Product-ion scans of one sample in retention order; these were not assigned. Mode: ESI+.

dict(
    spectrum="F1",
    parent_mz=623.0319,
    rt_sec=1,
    mz=np.array([287.947, 289.943, 290.923, 291.937, 292.926, 309.952, 329.962, 331.951, 333.945, 351.956, 353.956, 373.964, 393.970, 395.968, 411.979, 413.978, 415.973, 455.987, 457.980, 475.994, 477.988, 478.977, 496.009, 540.006, 541.014, 558.017, 559.022, 623.033]),
    intensity=np.array([49, 73, 38, 51, 38, 37, 38, 97, 37, 80, 37, 52, 253, 52, 42, 130, 141, 171, 52, 199, 358, 41, 38, 975, 109, 339, 39, 999])
)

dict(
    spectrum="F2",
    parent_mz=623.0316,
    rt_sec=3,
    mz=np.array([125.994, 269.937, 274.935, 287.948, 289.943, 291.938, 331.952, 333.945, 351.959, 352.951, 353.955, 373.965, 391.978, 393.970, 413.975, 415.971, 455.986, 457.979, 475.996, 477.987, 478.974, 540.006, 541.004, 558.016, 559.019, 623.032]),
    intensity=np.array([42, 38, 38, 44, 87, 39, 105, 35, 79, 35, 34, 40, 38, 235, 123, 131, 153, 63, 234, 352, 43, 999, 103, 336, 39, 968])
)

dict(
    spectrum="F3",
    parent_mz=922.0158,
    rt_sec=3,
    mz=np.array([297.003, 622.034, 790.008, 922.015]),
    intensity=np.array([50, 74, 62, 999])
)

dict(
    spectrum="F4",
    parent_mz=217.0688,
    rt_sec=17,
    mz=np.array([114.047, 128.044, 144.104, 145.109, 170.060, 200.108, 217.066]),
    intensity=np.array([43, 25, 999, 114, 34, 24, 127])
)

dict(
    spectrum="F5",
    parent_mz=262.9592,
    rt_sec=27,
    mz=np.array([139.016, 145.028, 161.045, 170.978, 182.957, 183.004, 184.008, 216.067, 236.030]),
    intensity=np.array([73, 53, 53, 60, 103, 999, 113, 88, 60])
)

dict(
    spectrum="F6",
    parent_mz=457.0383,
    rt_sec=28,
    mz=np.array([139.014, 142.931, 142.969, 156.956, 164.926, 183.004, 184.005, 188.024, 203.028, 204.991, 217.024, 217.069, 218.029, 218.073, 222.960, 222.993, 224.028, 258.953, 262.918, 262.959, 263.978, 264.025, 265.075, 280.977, 282.039, 284.938, 285.934, 302.952]),
    intensity=np.array([37, 25, 21, 22, 51, 999, 51, 22, 23, 54, 35, 223, 25, 32, 27, 82, 24, 28, 29, 141, 22, 41, 29, 30, 32, 55, 30, 36])
)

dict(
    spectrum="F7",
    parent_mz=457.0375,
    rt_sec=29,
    mz=np.array([139.013, 183.004, 184.010, 195.004, 201.017, 204.990, 217.068, 218.061, 223.004, 239.090, 262.962, 264.020, 264.952, 273.047, 281.971, 282.027, 284.940]),
    intensity=np.array([22, 999, 107, 22, 32, 34, 124, 26, 28, 23, 266, 52, 21, 23, 24, 25, 43])
)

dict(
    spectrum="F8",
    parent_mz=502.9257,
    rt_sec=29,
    mz=np.array([158.969, 163.114, 172.934, 182.943, 183.004, 184.004, 201.013, 204.989, 213.076, 217.069, 222.985, 223.977, 224.035, 232.033, 238.960, 248.990, 262.916, 262.960, 263.962, 264.028, 275.969, 280.961, 282.040, 284.937, 298.014, 302.956, 314.983, 321.930]),
    intensity=np.array([21, 29, 28, 30, 999, 102, 31, 81, 22, 53, 76, 33, 33, 29, 40, 32, 45, 207, 47, 131, 23, 38, 38, 55, 22, 22, 24, 22])
)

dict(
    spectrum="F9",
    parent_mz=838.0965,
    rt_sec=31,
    mz=np.array([169.990, 186.935, 212.993, 217.068, 218.073, 221.020, 235.075, 238.986, 262.951, 264.022, 278.004, 280.972, 282.034, 284.943, 291.130, 292.072, 298.029, 302.934, 360.995, 422.093, 428.052, 524.889, 524.938, 537.052, 546.886, 644.011, 645.024, 675.404]),
    intensity=np.array([58, 34, 39, 999, 121, 36, 38, 35, 52, 109, 35, 68, 149, 96, 35, 37, 62, 38, 34, 35, 47, 36, 49, 42, 58, 277, 95, 37])
)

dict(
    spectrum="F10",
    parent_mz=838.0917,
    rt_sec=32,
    mz=np.array([181.012, 198.965, 203.053, 207.005, 217.068, 234.970, 258.063, 262.956, 263.999, 264.028, 280.025, 280.973, 282.014, 282.035, 284.938, 310.048, 312.051, 359.133, 418.010, 502.930, 524.904, 525.884, 528.080, 546.820, 546.887, 547.908, 644.022, 645.014]),
    intensity=np.array([69, 40, 40, 45, 999, 43, 37, 137, 56, 39, 44, 37, 45, 62, 85, 39, 44, 37, 42, 64, 53, 39, 47, 63, 43, 39, 297, 96])
)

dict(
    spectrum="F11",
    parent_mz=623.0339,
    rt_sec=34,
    mz=np.array([125.996, 183.003, 262.963, 269.936, 287.947, 289.942, 290.928, 291.932, 311.945, 331.957, 349.965, 351.954, 353.959, 373.964, 393.967, 395.958, 411.981, 413.983, 415.973, 455.982, 457.977, 475.991, 477.988, 478.990, 540.003, 541.010, 558.012, 623.034]),
    intensity=np.array([48, 106, 65, 68, 55, 56, 53, 49, 55, 206, 59, 81, 49, 47, 202, 65, 46, 206, 133, 206, 87, 272, 426, 46, 999, 120, 373, 831])
)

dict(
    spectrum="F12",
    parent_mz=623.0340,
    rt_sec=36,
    mz=np.array([125.991, 204.971, 262.958, 269.938, 287.944, 289.942, 290.925, 291.940, 311.956, 331.955, 333.950, 349.967, 351.955, 373.963, 393.969, 395.964, 413.979, 415.976, 455.988, 457.982, 475.989, 476.999, 477.991, 478.999, 540.003, 541.012, 558.018, 623.035]),
    intensity=np.array([75, 45, 50, 51, 81, 83, 68, 47, 65, 158, 55, 52, 108, 50, 278, 87, 158, 161, 205, 102, 248, 53, 509, 59, 905, 121, 486, 999])
)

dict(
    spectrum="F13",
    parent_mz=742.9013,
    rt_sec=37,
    mz=np.array([183.005, 184.008, 217.068, 222.992, 247.997, 262.901, 262.958, 263.933, 263.965, 264.028, 264.957, 264.989, 280.970, 284.944, 302.962, 303.973, 502.902, 502.935, 503.941, 504.914, 524.902, 622.019]),
    intensity=np.array([432, 22, 30, 26, 55, 76, 999, 26, 115, 38, 69, 21, 184, 94, 36, 36, 74, 97, 25, 26, 26, 24])
)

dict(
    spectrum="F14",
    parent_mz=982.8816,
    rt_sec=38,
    mz=np.array([183.005, 184.011, 217.075, 247.997, 262.899, 262.960, 263.962, 264.026, 264.955, 280.971, 281.969, 282.971, 284.944, 285.944, 302.964, 303.992, 304.980, 502.930, 503.936, 504.926, 505.920, 524.906, 742.910, 743.901, 744.884]),
    intensity=np.array([144, 27, 39, 32, 50, 999, 128, 29, 82, 220, 34, 37, 43, 32, 34, 33, 22, 562, 137, 66, 21, 47, 90, 34, 29])
)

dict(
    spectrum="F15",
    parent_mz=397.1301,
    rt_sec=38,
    mz=np.array([109.032, 121.031, 142.039, 142.909, 159.023, 176.043, 183.004, 192.960, 201.016, 203.016, 203.052, 210.960, 217.036, 217.068, 218.063, 234.086, 236.044, 242.049, 254.114, 262.964, 264.016, 273.936, 280.949, 284.935, 377.100]),
    intensity=np.array([52, 47, 42, 45, 42, 46, 999, 52, 50, 38, 57, 50, 58, 473, 108, 44, 47, 43, 52, 115, 63, 44, 42, 47, 46])
)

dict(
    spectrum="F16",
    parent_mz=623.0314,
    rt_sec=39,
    mz=np.array([287.949, 289.945, 290.927, 291.938, 331.952, 351.959, 353.956, 393.971, 395.963, 413.977, 415.971, 416.964, 455.986, 457.984, 475.993, 477.989, 478.990, 540.006, 541.008, 558.017, 559.019, 623.032]),
    intensity=np.array([46, 66, 50, 41, 126, 97, 53, 213, 42, 139, 139, 38, 188, 53, 226, 387, 51, 999, 125, 353, 41, 998])
)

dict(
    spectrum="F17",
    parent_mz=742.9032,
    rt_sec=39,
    mz=np.array([183.003, 184.011, 262.961, 263.967, 264.955, 280.969, 281.973, 284.942, 302.953, 303.990, 304.987, 502.930, 503.923, 504.926]),
    intensity=np.array([478, 51, 999, 115, 59, 312, 34, 47, 43, 54, 24, 111, 31, 20])
)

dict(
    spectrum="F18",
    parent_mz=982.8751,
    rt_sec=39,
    mz=np.array([183.004, 184.012, 262.959, 263.963, 264.024, 264.960, 276.966, 278.936, 280.969, 281.969, 284.943, 302.951, 502.931, 503.929, 504.929, 524.912, 742.892, 743.902, 744.900, 982.868]),
    intensity=np.array([142, 30, 999, 107, 28, 58, 24, 32, 228, 34, 54, 32, 504, 82, 86, 70, 119, 31, 40, 22])
)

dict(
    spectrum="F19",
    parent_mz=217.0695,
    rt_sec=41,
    mz=np.array([95.008, 95.023, 95.053, 96.075, 97.039, 116.079, 121.031, 122.033, 136.077, 137.073, 138.983, 139.041, 151.110, 192.069]),
    intensity=np.array([53, 53, 463, 46, 39, 41, 999, 49, 84, 42, 41, 370, 40, 164])
)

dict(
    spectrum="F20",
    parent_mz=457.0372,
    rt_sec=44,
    mz=np.array([116.074, 138.094, 142.946, 164.044, 183.005, 184.005, 185.014, 194.992, 217.071, 218.070, 240.974, 241.034, 251.043, 258.132, 262.957, 263.967, 278.097, 280.964, 327.079]),
    intensity=np.array([39, 38, 53, 35, 999, 108, 35, 43, 170, 37, 55, 53, 43, 39, 416, 53, 37, 93, 65])
)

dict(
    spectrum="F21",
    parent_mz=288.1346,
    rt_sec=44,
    mz=np.array([96.050, 96.071, 107.067, 109.054, 109.077, 110.081, 121.035, 124.082, 126.088, 126.103, 131.090, 153.071, 154.072, 170.093, 171.096, 173.139, 177.040, 181.008, 209.034, 227.030, 227.096, 232.988, 242.135, 244.136, 245.157, 250.133, 286.074]),
    intensity=np.array([53, 67, 67, 97, 999, 208, 75, 78, 133, 235, 66, 237, 235, 306, 53, 53, 67, 70, 67, 77, 70, 67, 118, 368, 71, 53, 56])
)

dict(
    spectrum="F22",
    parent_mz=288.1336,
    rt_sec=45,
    mz=np.array([95.066, 96.061, 96.075, 109.079, 110.082, 124.088, 126.087, 126.105, 148.061, 153.070, 154.070, 154.104, 170.093, 199.124, 226.130, 227.122, 242.139, 244.149, 245.144, 253.040, 270.000, 271.984, 272.930, 288.137]),
    intensity=np.array([46, 45, 80, 999, 57, 82, 102, 209, 43, 416, 59, 52, 188, 71, 61, 48, 122, 169, 74, 48, 54, 61, 44, 609])
)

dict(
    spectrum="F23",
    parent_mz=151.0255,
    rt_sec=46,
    mz=np.array([108.046, 133.016, 134.015, 151.026]),
    intensity=np.array([195, 351, 337, 999])
)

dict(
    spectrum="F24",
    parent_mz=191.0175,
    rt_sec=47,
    mz=np.array([118.038, 133.016, 151.026, 152.018, 169.037, 170.037, 171.024]),
    intensity=np.array([24, 103, 176, 26, 999, 86, 52])
)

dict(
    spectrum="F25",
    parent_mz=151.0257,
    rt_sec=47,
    mz=np.array([106.063, 109.024, 133.016, 151.026]),
    intensity=np.array([168, 240, 709, 999])
)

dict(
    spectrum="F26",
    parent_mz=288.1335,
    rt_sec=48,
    mz=np.array([95.067, 96.072, 97.065, 98.084, 107.057, 109.043, 109.079, 110.081, 121.035, 124.085, 125.082, 126.106, 127.109, 135.055, 153.068, 154.052, 170.092, 171.087, 188.069, 189.075, 214.995, 226.131, 242.130, 243.134, 244.148, 245.153, 270.114, 288.131]),
    intensity=np.array([78, 108, 21, 32, 37, 29, 999, 62, 43, 121, 26, 167, 39, 58, 307, 31, 338, 22, 29, 23, 26, 58, 156, 52, 244, 28, 63, 382])
)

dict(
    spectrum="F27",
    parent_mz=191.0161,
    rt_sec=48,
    mz=np.array([128.051, 133.016, 151.026, 152.011, 156.999, 168.976, 169.037, 169.988, 170.037, 171.016, 171.045]),
    intensity=np.array([21, 112, 131, 31, 26, 22, 999, 50, 106, 41, 26])
)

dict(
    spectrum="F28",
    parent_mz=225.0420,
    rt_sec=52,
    mz=np.array([96.076, 102.990, 124.080, 151.054, 169.042, 178.079, 191.001, 192.978, 207.034, 208.030, 208.972, 209.010, 210.014, 210.995, 225.042]),
    intensity=np.array([34, 27, 22, 24, 45, 28, 59, 29, 106, 46, 19, 97, 29, 27, 999])
)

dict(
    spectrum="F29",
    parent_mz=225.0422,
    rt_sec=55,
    mz=np.array([95.054, 152.060, 168.064, 169.036, 191.002, 192.985, 195.078, 207.025, 209.014, 210.017, 225.045]),
    intensity=np.array([38, 37, 37, 80, 137, 40, 37, 91, 102, 47, 999])
)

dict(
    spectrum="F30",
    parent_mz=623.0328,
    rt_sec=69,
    mz=np.array([125.994, 204.975, 269.938, 287.947, 289.942, 290.926, 291.937, 331.955, 333.949, 351.959, 353.955, 373.965, 393.971, 395.967, 411.989, 413.975, 415.973, 416.957, 455.986, 457.982, 475.992, 477.990, 478.981, 540.006, 541.010, 558.017, 559.018, 623.031]),
    intensity=np.array([46, 38, 46, 65, 91, 59, 48, 128, 44, 86, 71, 42, 217, 58, 40, 176, 142, 38, 226, 57, 236, 434, 47, 999, 102, 337, 45, 883])
)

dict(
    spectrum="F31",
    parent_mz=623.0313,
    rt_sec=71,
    mz=np.array([204.976, 245.936, 267.945, 269.941, 287.949, 289.943, 290.930, 291.937, 331.955, 333.952, 351.962, 352.945, 353.955, 373.963, 391.977, 393.971, 395.964, 413.976, 415.969, 455.986, 457.980, 475.995, 477.990, 478.981, 540.006, 541.011, 558.016, 623.032]),
    intensity=np.array([38, 35, 45, 57, 58, 73, 45, 49, 129, 40, 110, 47, 48, 40, 35, 265, 65, 132, 139, 228, 66, 256, 476, 38, 999, 130, 360, 911])
)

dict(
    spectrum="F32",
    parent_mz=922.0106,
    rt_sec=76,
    mz=np.array([262.980, 357.025, 368.079, 373.082, 382.068, 497.143, 588.976, 789.994, 922.014]),
    intensity=np.array([59, 51, 52, 67, 79, 56, 50, 77, 999])
)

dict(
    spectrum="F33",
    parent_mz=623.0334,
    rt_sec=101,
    mz=np.array([125.993, 168.004, 287.948, 289.944, 290.926, 291.942, 329.961, 331.953, 349.964, 351.959, 352.939, 353.956, 354.943, 373.965, 393.969, 395.965, 413.976, 415.971, 455.987, 457.981, 475.994, 477.987, 478.983, 540.005, 541.005, 558.016, 559.023, 623.032]),
    intensity=np.array([43, 34, 52, 64, 49, 42, 46, 108, 36, 72, 34, 56, 35, 47, 228, 49, 148, 174, 188, 58, 251, 393, 58, 999, 110, 326, 38, 948])
)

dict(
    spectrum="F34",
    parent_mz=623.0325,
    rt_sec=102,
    mz=np.array([204.976, 269.938, 287.946, 289.941, 290.927, 291.939, 329.958, 331.954, 333.949, 351.961, 352.948, 353.955, 373.961, 393.968, 395.964, 411.983, 413.978, 415.972, 455.990, 457.984, 475.992, 477.988, 478.984, 540.007, 541.006, 558.015, 559.017, 623.032]),
    intensity=np.array([37, 58, 45, 93, 64, 47, 38, 140, 48, 116, 36, 44, 40, 241, 50, 42, 149, 134, 220, 73, 249, 410, 53, 999, 127, 309, 43, 892])
)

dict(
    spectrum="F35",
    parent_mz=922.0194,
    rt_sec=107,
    mz=np.array([158.042, 314.987, 353.098, 410.082, 605.847, 789.999, 922.019]),
    intensity=np.array([53, 51, 49, 51, 50, 123, 999])
)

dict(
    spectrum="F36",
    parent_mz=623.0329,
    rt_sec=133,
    mz=np.array([125.994, 204.975, 245.939, 287.944, 289.945, 290.928, 291.940, 309.951, 329.958, 331.952, 333.949, 349.962, 351.961, 353.953, 373.964, 393.970, 413.974, 415.972, 455.986, 457.984, 475.996, 477.988, 478.983, 540.006, 541.010, 558.017, 559.019, 623.033]),
    intensity=np.array([44, 40, 37, 42, 72, 42, 40, 40, 40, 146, 57, 38, 104, 49, 47, 256, 165, 173, 196, 81, 231, 388, 57, 999, 141, 349, 44, 937])
)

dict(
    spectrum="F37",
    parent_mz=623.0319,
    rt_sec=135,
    mz=np.array([204.973, 269.941, 287.945, 289.945, 290.926, 309.951, 311.950, 331.953, 333.949, 349.963, 351.959, 353.953, 373.966, 393.970, 395.961, 413.974, 415.969, 416.956, 455.987, 457.977, 475.995, 477.988, 478.975, 540.005, 541.009, 558.017, 559.017, 623.032]),
    intensity=np.array([37, 54, 47, 55, 46, 34, 35, 137, 41, 48, 93, 58, 48, 273, 48, 181, 150, 49, 221, 63, 276, 380, 46, 999, 137, 342, 34, 943])
)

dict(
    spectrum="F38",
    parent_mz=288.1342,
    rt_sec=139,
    mz=np.array([96.075, 97.081, 98.088, 107.065, 109.080, 110.087, 121.070, 124.088, 125.095, 126.107, 147.047, 153.048, 153.067, 170.093, 171.096, 185.111, 188.073, 192.978, 242.134, 244.147, 245.136, 247.017, 252.939, 268.987, 270.951, 271.944, 272.922, 288.137]),
    intensity=np.array([135, 67, 69, 96, 590, 92, 49, 999, 79, 242, 112, 97, 195, 403, 67, 50, 63, 54, 140, 144, 69, 81, 60, 78, 76, 84, 53, 200])
)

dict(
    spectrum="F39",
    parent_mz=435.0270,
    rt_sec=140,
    mz=np.array([123.083, 136.072, 155.081, 167.115, 176.090, 197.057, 233.050, 239.125, 241.142, 281.128, 283.114, 344.972, 346.972, 384.951, 386.936, 400.907, 400.981, 401.978, 402.967, 403.969, 404.944, 405.903, 405.953, 418.998, 419.891, 419.998, 420.997, 421.998]),
    intensity=np.array([33, 36, 39, 33, 33, 38, 45, 45, 33, 40, 36, 109, 57, 37, 49, 59, 161, 58, 282, 135, 120, 42, 76, 999, 36, 330, 326, 71])
)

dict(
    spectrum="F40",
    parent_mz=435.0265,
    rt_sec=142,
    mz=np.array([126.024, 128.066, 141.019, 210.030, 243.041, 257.102, 327.961, 344.984, 345.980, 384.924, 385.957, 386.945, 400.984, 401.975, 402.869, 402.930, 402.964, 403.960, 404.956, 405.945, 406.932, 417.010, 418.903, 418.994, 419.998, 420.980, 421.933, 422.950]),
    intensity=np.array([44, 44, 56, 44, 47, 43, 67, 104, 55, 44, 55, 50, 310, 111, 49, 142, 444, 163, 215, 114, 75, 63, 54, 999, 384, 317, 52, 81])
)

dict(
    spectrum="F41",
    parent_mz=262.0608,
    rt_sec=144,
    mz=np.array([135.098, 136.074, 167.055, 192.985, 210.993, 211.987, 213.971, 219.129, 227.016, 228.023, 229.001, 230.005, 230.990, 247.012, 248.013, 249.007, 252.021]),
    intensity=np.array([25, 29, 26, 102, 105, 38, 29, 22, 202, 78, 659, 129, 119, 999, 180, 184, 58])
)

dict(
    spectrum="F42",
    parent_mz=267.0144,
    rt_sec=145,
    mz=np.array([119.066, 162.027, 191.025, 191.051, 192.076, 192.981, 209.009, 212.977, 216.034, 227.003, 228.996, 230.001, 231.000, 232.009, 247.014, 248.015, 248.986, 249.005]),
    intensity=np.array([55, 63, 73, 88, 82, 198, 60, 83, 59, 61, 372, 84, 112, 94, 999, 106, 73, 90])
)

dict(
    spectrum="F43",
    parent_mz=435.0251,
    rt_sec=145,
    mz=np.array([344.977, 345.979, 384.950, 386.931, 400.907, 400.986, 401.981, 402.964, 403.961, 404.955, 405.945, 417.007, 418.992, 419.993, 420.991, 421.991, 422.954]),
    intensity=np.array([48, 22, 52, 29, 20, 237, 70, 427, 160, 142, 80, 24, 999, 303, 241, 37, 27])
)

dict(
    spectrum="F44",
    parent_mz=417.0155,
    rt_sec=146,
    mz=np.array([114.066, 122.056, 157.066, 165.098, 215.081, 225.174, 244.106, 250.110, 312.144, 317.078, 344.976, 345.987, 346.966, 362.989, 365.968, 366.946, 384.944, 385.926, 385.954, 400.984, 401.985, 402.860, 402.964, 403.964, 404.954, 405.958]),
    intensity=np.array([62, 62, 74, 55, 104, 56, 55, 59, 65, 57, 123, 53, 61, 73, 53, 54, 60, 55, 57, 350, 232, 82, 999, 623, 320, 99])
)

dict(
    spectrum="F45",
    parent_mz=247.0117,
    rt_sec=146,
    mz=np.array([107.052, 117.000, 119.052, 120.057, 147.025, 147.045, 148.048, 173.052, 192.980, 199.119, 210.993, 227.023, 228.953, 229.004, 247.013]),
    intensity=np.array([194, 34, 134, 33, 33, 88, 93, 37, 96, 32, 64, 52, 36, 559, 999])
)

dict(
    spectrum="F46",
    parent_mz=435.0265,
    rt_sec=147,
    mz=np.array([144.090, 154.049, 195.068, 253.100, 261.073, 270.984, 282.847, 326.971, 344.973, 345.983, 384.953, 385.958, 386.936, 400.916, 400.982, 401.986, 402.927, 402.965, 403.971, 404.927, 404.959, 405.941, 417.022, 418.908, 418.997, 419.990, 420.990, 421.985]),
    intensity=np.array([32, 38, 32, 32, 30, 29, 33, 33, 87, 29, 101, 43, 90, 36, 357, 130, 172, 593, 215, 107, 195, 74, 48, 69, 999, 384, 188, 78])
)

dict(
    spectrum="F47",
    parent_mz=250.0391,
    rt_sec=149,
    mz=np.array([99.027, 120.057, 125.067, 138.091, 145.072, 151.044, 192.979, 193.968, 210.949, 210.996, 227.030, 229.002, 230.002, 230.998, 246.941, 247.014, 248.009]),
    intensity=np.array([48, 65, 49, 52, 54, 54, 187, 52, 49, 130, 97, 849, 196, 247, 105, 999, 233])
)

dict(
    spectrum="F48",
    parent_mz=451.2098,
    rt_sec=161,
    mz=np.array([109.106, 119.088, 120.091, 126.023, 127.030, 137.071, 137.098, 138.099, 144.100, 147.070, 147.083, 155.107, 157.050, 162.119, 165.093, 166.085, 183.103, 201.104, 239.134, 262.108, 267.124, 290.106, 291.106, 325.167, 325.216, 326.195, 327.200, 451.206]),
    intensity=np.array([175, 644, 104, 842, 140, 98, 849, 86, 136, 180, 230, 97, 109, 88, 660, 88, 350, 167, 89, 93, 210, 338, 129, 109, 182, 999, 250, 775])
)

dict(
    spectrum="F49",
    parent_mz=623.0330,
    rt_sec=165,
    mz=np.array([269.935, 287.948, 289.942, 290.926, 291.940, 329.955, 331.953, 333.950, 351.960, 353.955, 373.963, 391.971, 393.970, 395.962, 413.976, 415.974, 416.958, 455.986, 457.984, 475.991, 477.988, 478.978, 540.006, 541.010, 558.015, 559.020, 602.027, 623.032]),
    intensity=np.array([46, 43, 79, 50, 39, 42, 123, 37, 87, 59, 44, 36, 239, 43, 125, 118, 37, 195, 53, 240, 385, 40, 999, 124, 328, 45, 35, 936])
)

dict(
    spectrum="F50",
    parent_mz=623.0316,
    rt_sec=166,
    mz=np.array([125.995, 245.937, 287.950, 289.941, 290.930, 291.940, 311.950, 329.952, 331.953, 333.951, 349.968, 351.961, 352.945, 353.956, 373.965, 393.970, 395.966, 413.977, 415.970, 455.989, 457.982, 475.992, 477.987, 478.981, 540.006, 541.010, 558.017, 623.032]),
    intensity=np.array([39, 34, 54, 65, 44, 44, 34, 36, 130, 40, 34, 93, 41, 47, 43, 240, 53, 155, 147, 186, 72, 228, 379, 53, 999, 122, 333, 900])
)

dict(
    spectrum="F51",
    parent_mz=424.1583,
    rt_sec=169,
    mz=np.array([118.069, 138.092, 162.057, 170.108, 174.057, 175.056, 182.022, 189.054, 193.035, 193.060, 201.124, 204.984, 210.082, 213.085, 215.123, 228.104, 229.102, 230.121, 231.128, 246.112, 247.115, 319.149, 324.104, 325.121, 351.077, 406.911, 408.920, 422.151]),
    intensity=np.array([37, 54, 35, 38, 999, 115, 36, 40, 43, 111, 52, 38, 55, 40, 56, 795, 156, 302, 83, 575, 131, 53, 38, 46, 37, 46, 48, 42])
)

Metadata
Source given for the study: animalia
MS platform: maXis
Preparation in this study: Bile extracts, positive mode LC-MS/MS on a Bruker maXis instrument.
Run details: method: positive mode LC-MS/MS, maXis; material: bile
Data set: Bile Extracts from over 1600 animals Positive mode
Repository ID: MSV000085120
